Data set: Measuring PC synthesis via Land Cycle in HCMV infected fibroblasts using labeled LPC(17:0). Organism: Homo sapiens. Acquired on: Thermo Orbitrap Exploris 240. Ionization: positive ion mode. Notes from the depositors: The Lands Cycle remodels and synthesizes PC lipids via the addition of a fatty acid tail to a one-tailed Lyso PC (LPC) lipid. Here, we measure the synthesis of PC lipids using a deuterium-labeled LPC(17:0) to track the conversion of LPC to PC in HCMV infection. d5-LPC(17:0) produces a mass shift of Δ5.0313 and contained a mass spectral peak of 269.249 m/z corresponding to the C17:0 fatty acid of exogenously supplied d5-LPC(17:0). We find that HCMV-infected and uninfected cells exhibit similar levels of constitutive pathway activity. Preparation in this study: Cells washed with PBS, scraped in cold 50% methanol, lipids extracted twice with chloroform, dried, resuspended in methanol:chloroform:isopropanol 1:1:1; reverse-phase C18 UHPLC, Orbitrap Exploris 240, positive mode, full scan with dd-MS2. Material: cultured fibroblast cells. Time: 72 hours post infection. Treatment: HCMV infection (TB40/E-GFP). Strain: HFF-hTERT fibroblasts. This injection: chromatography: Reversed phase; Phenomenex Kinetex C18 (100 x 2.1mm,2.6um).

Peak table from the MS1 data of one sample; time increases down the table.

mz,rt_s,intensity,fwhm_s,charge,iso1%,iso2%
1056.9882,801,9.0e4,11,1,92,-
579.5708,801,8.1e4,5,-,-,-
930.7948,801,7.1e4,3,-,-,-
997.8764,802,6.9e4,4,-,-,-
972.8945,803,2.0e5,10,1,71,-
1018.9724,805,3.1e5,7,1,71,31
878.8523,806,4.7e5,7,1,65,20
934.8783,806,4.6e5,7,1,85,-
962.9461,806,4.1e5,7,1,65,24
883.8076,806,2.6e5,7,1,57,21
939.8340,806,1.2e5,5,1,80,38
908.8421,806,9.5e4,4,1,63,-
743.6672,808,1.1e5,4,1,67,-
738.7120,808,9.3e4,5,-,-,-
822.8055,808,8.7e4,5,1,79,-
739.7154,808,7.2e4,3,-,-,-
776.7272,809,7.0e5,5,1,59,17
860.8207,809,5.5e5,4,1,57,23
781.6825,809,4.3e5,4,1,52,18
797.6564,809,9.1e4,4,1,63,-
846.8050,809,8.2e4,5,1,74,-
988.9616,810,1.4e5,7,1,90,-
965.8498,810,1.4e5,6,1,77,36
934.8572,810,1.1e5,6,1,62,-
1000.9620,810,8.1e4,6,1,59,-
916.8677,810,7.9e4,12,1,79,-
960.8944,810,7.5e5,8,1,71,-
1044.9882,810,3.7e5,7,1,71,35
904.8677,810,1.7e5,7,1,62,25
1031.9756,810,7.6e4,7,-,-,-
909.8238,810,7.6e4,7,1,64,-
1002.9412,810,6.8e4,7,1,71,-
936.9301,812,1.3e5,4,-,-,-
866.8523,813,4.5e5,5,1,60,16
950.9463,813,4.1e5,5,1,74,25
871.8076,813,2.4e5,5,1,74,-
908.8988,813,7.6e4,4,1,46,-
922.8783,814,1.8e5,6,1,79,26
1071.0046,814,1.3e5,8,1,80,44
1006.9725,814,1.2e5,5,1,71,-
1402.2128,815,1.5e5,21,-,-,-
1129.3149,815,1.3e5,5,2,98,-
896.8409,815,7.2e4,4,-,-,-
897.8233,815,1.2e5,7,1,60,-
948.8944,816,2.9e5,7,1,74,-
892.8678,816,2.8e5,7,1,58,16
1032.9882,816,1.7e5,6,1,76,38
976.9619,817,2.3e5,7,1,66,21
953.8500,817,6.9e4,6,-,-,-
922.8571,818,3.7e5,5,1,57,26
1006.9512,818,2.1e5,4,1,65,31
1401.2093,818,1.3e5,21,-,-,-
927.8125,819,1.1e5,4,1,63,-
731.6671,819,1.1e5,4,1,57,-
1059.0039,820,1.4e5,8,1,79,33
974.9099,820,2.3e5,8,1,85,27
953.8286,820,8.2e4,6,1,47,-
822.8053,821,2.3e5,4,1,70,16
794.7741,821,2.0e5,5,1,51,-
918.8833,821,1.4e5,7,1,60,-
1002.9774,821,8.4e4,8,1,77,-
834.8051,821,7.2e4,3,-,-,-
948.8731,822,3.0e5,6,1,72,26
773.6564,822,1.9e5,6,1,64,-
1032.9669,822,1.7e5,5,1,86,-
1403.2213,823,1.2e5,21,1,88,36
467.2212,823,7.9e4,46,-,-,-
964.9619,824,2.4e5,5,1,73,29
880.8679,824,2.2e5,5,1,65,-
936.8939,824,2.1e5,6,1,61,22
885.8233,824,1.2e5,4,1,73,-
1020.9883,824,1.2e5,5,1,81,38
1000.9255,824,8.7e4,7,1,80,-
950.9464,824,7.7e4,5,-,-,-
1165.8240,824,7.4e4,3,2,147,-
862.8362,825,2.9e5,6,1,67,23
778.7428,826,3.2e5,7,1,73,18
765.6155,826,1.5e5,6,1,53,-
760.5844,826,1.2e5,3,-,-,-
1047.0039,827,2.2e5,7,1,93,38
783.6982,827,2.2e5,6,1,60,-
910.8565,827,1.3e5,5,1,81,-
962.9104,828,4.1e5,7,1,68,22
990.9773,828,1.9e5,6,1,63,29
906.8831,828,1.7e5,7,1,68,-
967.8665,828,7.2e4,5,-,-,-
911.8388,829,8.4e4,7,1,76,-
968.8669,829,7.7e4,8,1,51,-
936.8725,830,2.3e5,5,1,73,-
1020.9668,830,1.5e5,5,1,87,31
1073.0202,831,1.8e5,7,1,83,36
1016.9930,831,8.7e4,7,1,57,-
988.9259,832,3.2e5,7,1,73,33
932.8987,832,9.2e4,10,1,52,-
993.8806,832,7.5e4,7,1,64,-
850.8363,834,1.7e5,5,1,59,-
771.6981,834,1.6e5,5,1,48,-
766.7428,834,1.4e5,5,1,61,-
950.9101,835,1.5e5,5,1,85,29
1035.0037,835,1.1e5,4,1,53,-
1429.2405,835,9.7e4,21,1,124,104
1100.0392,835,7.3e4,6,-,-,-
978.9774,836,1.5e5,5,1,69,-
894.8834,836,1.2e5,6,1,78,-
1014.9412,836,9.4e4,8,1,75,-
899.8387,836,7.3e4,4,1,64,-
976.9254,838,1.9e5,7,1,75,33
924.8725,838,1.7e5,5,1,76,-
1061.0193,838,1.5e5,7,1,68,37
1004.9929,838,1.2e5,6,1,87,-
904.9404,838,9.6e4,4,-,-,-
1008.9665,838,7.9e4,4,1,95,-
920.8990,839,1.4e5,7,1,78,-
950.8887,842,1.6e5,4,1,59,-
1002.9409,842,1.2e5,7,1,75,-
1031.0089,842,7.7e4,6,1,76,-
946.9146,842,7.6e4,6,1,78,-
1034.9828,842,7.5e4,3,1,78,-
759.6980,845,3.3e5,5,1,65,14
838.8364,845,2.9e5,5,1,60,-
754.7426,845,1.6e5,5,1,58,-
780.7584,847,9.3e5,5,1,53,18
864.8519,847,8.9e5,4,1,58,21
785.7137,847,7.3e5,5,1,68,19
369.3515,847,5.4e5,6,1,32,-
850.8362,847,1.5e5,6,1,71,-
801.6874,847,1.1e5,4,1,71,-
964.9256,847,1.4e5,6,1,83,-
908.8987,847,1.2e5,4,1,65,-
822.8055,847,9.9e4,4,1,68,-
1049.0199,847,9.5e4,4,1,72,-
992.9927,847,8.8e4,5,1,71,-
1276.8537,847,8.7e4,3,2,118,-
934.9145,849,1.0e5,7,1,65,-
990.9415,851,1.5e5,7,1,65,28
1075.0357,851,1.0e5,7,1,71,-
1019.0088,851,9.0e4,8,1,75,-
1016.9570,853,8.3e4,7,1,83,-
1457.2715,854,7.1e4,13,1,101,-
773.7135,857,9.0e4,5,1,56,-
852.8517,857,8.8e4,5,1,80,-
978.9411,857,7.5e4,5,1,69,-
878.8674,857,6.9e4,7,1,59,-
1007.0081,858,7.9e4,4,-,-,-
1033.0244,860,9.0e4,4,1,61,-
948.9305,860,8.8e4,6,1,52,-
1351.3727,863,9.0e4,6,2,140,-
1281.0521,868,3.5e5,4,1,87,55
1365.1458,868,1.4e5,5,1,118,54
1286.0075,868,9.3e4,4,1,91,-
787.7293,869,2.0e5,5,1,61,-
866.8675,869,1.8e5,5,1,79,-
782.7740,870,1.2e5,5,1,57,-
1388.3815,870,1.1e5,5,2,94,-
369.3515,871,1.5e5,6,-,-,-
808.7898,871,9.7e4,4,-,-,-
892.8835,871,9.4e4,5,1,76,-
904.8319,875,8.9e4,35,-,-,-
1425.3910,876,8.1e4,4,2,135,-
1263.1871,883,1.4e5,5,1,103,53
904.8312,888,7.2e4,7,-,-,-
904.8319,896,7.3e4,18,-,-,-
1575.4280,901,1.1e5,4,-,-,-
1331.2495,909,3.5e5,5,1,105,59
1415.3433,910,8.4e4,4,1,105,60
878.8166,911,9.3e4,78,-,-,-
546.3596,911,6.9e4,175,-,-,-
765.6156,915,1.5e5,3,1,51,-
779.6313,915,1.4e5,4,-,-,-
760.5841,915,9.2e4,4,-,-,-
774.6001,915,7.4e4,3,-,-,-
1685.4556,916,7.8e4,4,2,108,-
904.8317,917,9.4e4,9,-,-,-
1723.9638,920,7.4e4,3,-,-,-
1723.4658,920,7.2e4,4,1,66,-
904.8318,924,7.1e4,14,-,-,-
1399.3122,933,1.4e5,4,1,88,49
1871.0026,937,7.2e4,4,-,-,-
962.9095,942,7.2e4,45,-,-,-
904.8319,950,7.6e4,23,-,-,-
517.4466,954,1.1e5,275,-,-,-
472.2174,958,1.0e5,161,-,-,-
904.8317,958,8.6e4,16,-,-,-
559.4931,963,9.9e4,220,-,-,-
878.8165,965,8.1e4,19,-,-,-
497.3815,971,1.3e5,181,-,-,-
209.1172,973,6.4e5,168,-,-,-
312.3260,974,7.3e4,52,-,-,-
904.8313,978,7.2e4,12,-,-,-
702.3995,986,9.0e4,21,-,-,-
517.2195,1001,7.8e4,108,-,-,-
904.8321,1010,8.6e4,34,-,-,-
750.5577,1011,1.8e5,23,-,-,-
509.4563,1011,6.8e4,28,-,-,-
471.2141,1014,2.8e5,468,-,-,-
424.2175,1014,1.8e5,510,-,-,-
382.1706,1014,1.8e5,408,-,-,-
409.1621,1014,1.5e5,473,-,-,-
442.2280,1014,3.6e5,468,-,-,-
610.4099,1014,1.3e5,375,-,-,-
563.4142,1016,1.0e5,240,-,-,-
484.2750,1020,8.8e4,404,-,-,-
720.4100,1020,7.7e4,217,-,-,-
684.3218,1024,9.4e4,134,-,-,-
401.1845,1027,6.8e4,108,-,-,-
353.2661,1028,8.6e4,37,-,-,-
210.1205,1029,1.1e5,384,-,-,-
904.8319,1029,7.9e4,26,-,-,-
527.3196,1032,9.5e4,119,-,-,-
483.2716,1033,4.3e5,509,-,-,-
441.1883,1033,7.3e4,98,-,-,-
428.1760,1034,8.1e4,266,-,-,-
381.2975,1038,1.0e5,407,-,-,-
410.3476,1040,1.1e5,304,-,-,-
221.1172,1040,9.7e4,158,-,-,-
258.2701,1040,8.6e4,88,-,-,-
490.2279,1041,2.7e5,429,-,-,-
415.2115,1041,7.1e4,86,-,-,-
423.2142,1044,6.2e5,557,-,-,-
377.2152,1045,3.0e5,468,-,-,-
453.2247,1045,2.3e5,497,-,-,-
251.1641,1045,1.6e5,421,-,-,-
665.3080,1045,9.9e4,97,-,-,-
396.3320,1045,9.8e4,146,-,-,-
399.3662,1045,8.0e4,303,-,-,-
904.8316,1046,7.5e4,24,-,-,-
531.2716,1050,1.9e5,421,-,-,-
457.1364,1050,1.1e5,191,1,26,-
548.3580,1050,1.1e5,138,-,-,-
506.3474,1050,8.1e4,84,-,-,-
489.2246,1051,8.2e5,486,-,-,-
878.8163,1051,9.3e4,50,-,-,-
478.3162,1052,6.2e5,562,-,-,-
490.3162,1052,7.6e4,150,-,-,-
568.3630,1053,4.3e5,443,-,-,-
466.1447,1053,8.1e4,102,-,-,-
766.5798,1056,7.3e4,73,-,-,-
488.3369,1056,9.4e4,335,-,-,-
454.2281,1056,7.4e4,160,-,-,-
381.1672,1057,6.8e5,501,-,-,-
405.2101,1057,7.8e4,280,-,-,-
419.2428,1058,1.7e5,519,-,-,-
683.3184,1058,1.7e5,358,-,-,-
484.2691,1059,6.0e5,603,-,-,-
427.1726,1059,3.2e5,411,-,-,-
532.3631,1059,7.0e4,142,1,40,-
437.2726,1060,2.5e5,443,-,-,-
469.2196,1061,1.9e5,449,-,-,-
395.2258,1062,3.2e5,458,-,-,-
904.8320,1062,7.9e4,53,-,-,-
550.3526,1064,1.9e5,490,-,-,-
484.1553,1064,1.9e5,278,-,-,-
630.4783,1066,1.5e5,452,-,-,-
740.6756,1067,1.1e5,104,-,-,-
380.3522,1067,1.0e5,170,1,23,-
728.6666,1067,9.0e4,141,-,-,-
450.3577,1068,2.6e5,551,1,38,-
712.6443,1068,1.8e5,297,-,-,-
494.4113,1068,1.4e5,425,-,-,-
678.3631,1068,7.3e4,112,-,-,-
485.2724,1070,2.1e5,391,-,-,-
569.3664,1071,1.7e5,390,-,-,-
586.4524,1072,1.9e5,634,-,-,-
488.3006,1072,9.5e4,118,-,-,-
532.2749,1072,7.0e4,247,-,-,-
526.3162,1073,2.3e5,540,-,-,-
422.2173,1073,2.1e5,421,-,-,-
526.2023,1074,1.1e5,146,-,-,-
419.2621,1075,1.8e5,433,-,-,-
431.2428,1075,8.0e4,205,-,-,-
713.6478,1076,8.5e4,141,-,-,-
479.3196,1078,2.1e5,410,-,-,-
470.2229,1078,6.7e4,157,-,-,-
478.3890,1079,5.8e5,378,-,-,-
562.4100,1079,2.4e5,399,-,-,-
460.3057,1079,2.0e5,388,-,-,-
448.2693,1079,1.4e5,287,-,-,-
502.3526,1079,3.7e5,445,1,35,-
412.1885,1079,7.2e4,65,-,-,-
464.2642,1081,1.7e5,456,-,-,-
520.3631,1082,4.5e5,433,-,-,-
576.4173,1083,7.3e4,24,-,-,-
209.1172,1085,7.6e5,137,-,-,-
225.1961,1086,9.3e4,315,-,-,-
657.5854,1088,1.6e5,363,-,-,-
464.3733,1088,1.3e5,377,-,-,-
726.3688,1089,7.3e4,127,-,-,-
442.2951,1091,9.8e4,378,1,45,-
357.3183,1092,8.5e4,237,-,-,-
417.1439,1095,8.0e4,7,-,-,-
377.1959,1097,1.3e5,452,-,-,-
436.2693,1098,8.7e5,645,-,-,-
660.3528,1099,8.0e4,132,-,-,-
551.3561,1102,7.9e4,262,-,-,-
878.8163,1108,7.4e4,78,-,-,-
611.4132,1120,7.1e4,22,-,-,-
258.2701,1121,9.0e4,72,-,-,-
904.8317,1121,7.1e4,23,-,-,-
445.2696,1121,6.9e4,31,-,-,-
521.3665,1123,1.5e5,345,-,-,-
209.1172,1125,6.9e5,8,-,-,-
725.3654,1130,1.4e5,234,-,-,-
703.5841,1131,7.2e4,42,-,-,-
209.1172,1133,6.5e5,9,-,-,-
366.3730,1135,9.3e4,640,-,-,-
467.1651,1138,1.1e5,466,-,-,-
520.4359,1145,1.2e5,317,-,-,-
554.3474,1147,8.3e4,123,-,-,-
904.8316,1158,7.5e4,12,-,-,-
904.8321,1163,7.1e4,58,-,-,-
878.8163,1168,7.4e4,87,-,-,-
335.2791,1176,8.3e4,229,-,-,-
277.1797,1183,6.8e4,50,-,-,-
426.3425,1187,7.3e4,76,-,-,-
454.3738,1190,1.1e5,378,-,-,-
617.4662,1198,8.1e4,48,-,-,-
461.3090,1204,7.1e4,214,-,-,-
516.3319,1210,1.1e5,184,-,-,-
467.2621,1210,9.4e4,88,-,-,-
209.1172,1212,6.7e5,118,-,-,-
574.3161,1218,7.3e4,294,-,-,-
563.4279,1219,5.9e5,584,-,-,-
602.4472,1225,9.8e4,362,-,-,-
258.2701,1226,1.0e5,119,-,-,-
573.4400,1230,7.3e4,156,-,-,-
904.8322,1250,7.0e4,58,-,-,-
479.3923,1262,1.8e5,377,1,13,-
474.0711,1262,1.5e5,225,-,-,-
420.3447,1262,7.9e4,433,-,-,-
535.3968,1263,3.7e5,591,-,-,-
490.3890,1270,6.9e4,61,-,-,-
507.3655,1271,9.9e4,212,-,-,-
514.3949,1274,9.8e4,90,-,-,-
398.3628,1278,3.1e5,565,-,-,-
209.1172,1279,6.6e5,25,-,-,-
414.2695,1285,2.7e5,581,-,-,-
209.1172,1286,7.9e5,30,-,-,-
536.4001,1294,1.3e5,479,-,-,-
513.8425,1300,1.5e5,43,-,-,-
503.4135,1300,7.3e4,61,-,-,-
616.4627,1306,2.0e5,509,-,-,-
704.5150,1306,9.7e4,88,1,41,-
302.3052,1306,7.4e4,16,-,-,-
572.4366,1307,2.4e5,355,-,-,-
592.4626,1307,2.2e5,567,1,22,-
542.4261,1307,2.0e5,433,-,-,-
660.4890,1307,1.7e5,391,1,38,-
358.3679,1307,1.0e5,375,-,-,-
718.5304,1307,7.9e4,52,1,41,-
404.2068,1308,3.6e5,632,-,-,-
274.2740,1308,1.7e5,424,-,-,-
751.5612,1308,8.0e4,13,-,-,-
646.4733,1308,7.5e4,16,-,-,-
463.2802,1308,7.5e4,6,-,-,-
310.0085,1308,7.0e4,24,-,-,-
779.6314,1309,8.4e5,3,1,50,-
760.5846,1309,6.8e5,3,1,48,-
774.6002,1309,5.7e5,3,1,56,-
746.5692,1309,3.9e5,3,-,-,-
751.6001,1309,3.5e5,3,-,-,-
772.5846,1309,2.5e5,7,-,-,-
786.6002,1309,2.4e5,7,-,-,-
528.4107,1309,2.2e5,465,1,36,-
585.4838,1309,2.1e5,3,-,-,-
484.3843,1309,1.9e5,380,-,-,-
306.2766,1309,1.7e5,232,1,21,-
601.5231,1309,1.7e5,317,-,-,-
572.4883,1309,1.7e5,25,-,-,-
440.3581,1309,1.6e5,307,-,-,-
613.5147,1309,1.6e5,4,-,-,-
363.1566,1309,1.6e5,534,-,-,-
498.3999,1309,1.5e5,460,1,32,-
445.2696,1309,1.5e5,4,-,-,-
435.3217,1309,1.4e5,8,-,-,-
520.3329,1309,1.2e5,5,-,-,-
878.8169,1309,1.2e5,6,1,64,-
641.5459,1309,1.2e5,4,-,-,-
209.2012,1309,1.0e5,80,-,-,-
557.4525,1309,9.7e4,5,-,-,-
505.3273,1309,8.1e4,6,-,-,-
904.8321,1309,8.0e4,19,-,-,-
681.4833,1309,7.9e4,7,-,-,-
532.4479,1309,7.5e4,7,-,-,-
446.2901,1309,7.2e4,13,-,-,-
564.3590,1310,1.4e5,5,1,26,-
415.1518,1310,1.2e5,21,-,-,-
543.3404,1310,7.1e4,4,-,-,-
491.3090,1310,7.0e4,5,-,-,-
920.5566,1310,6.9e4,5,-,-,-
295.9565,1311,1.4e5,17,-,-,-
608.3852,1311,1.1e5,5,1,31,-
587.3665,1311,1.0e5,7,1,23,-
964.5829,1311,7.1e4,5,-,-,-
445.2333,1311,2.0e5,7,-,-,-
652.4114,1311,7.4e4,5,-,-,-
565.3533,1311,7.2e4,7,2,69,-
397.1413,1312,1.2e5,23,1,27,-
607.4335,1313,1.5e5,22,1,33,-
429.2402,1313,1.4e5,21,-,-,-
551.3710,1313,1.1e5,16,1,36,-
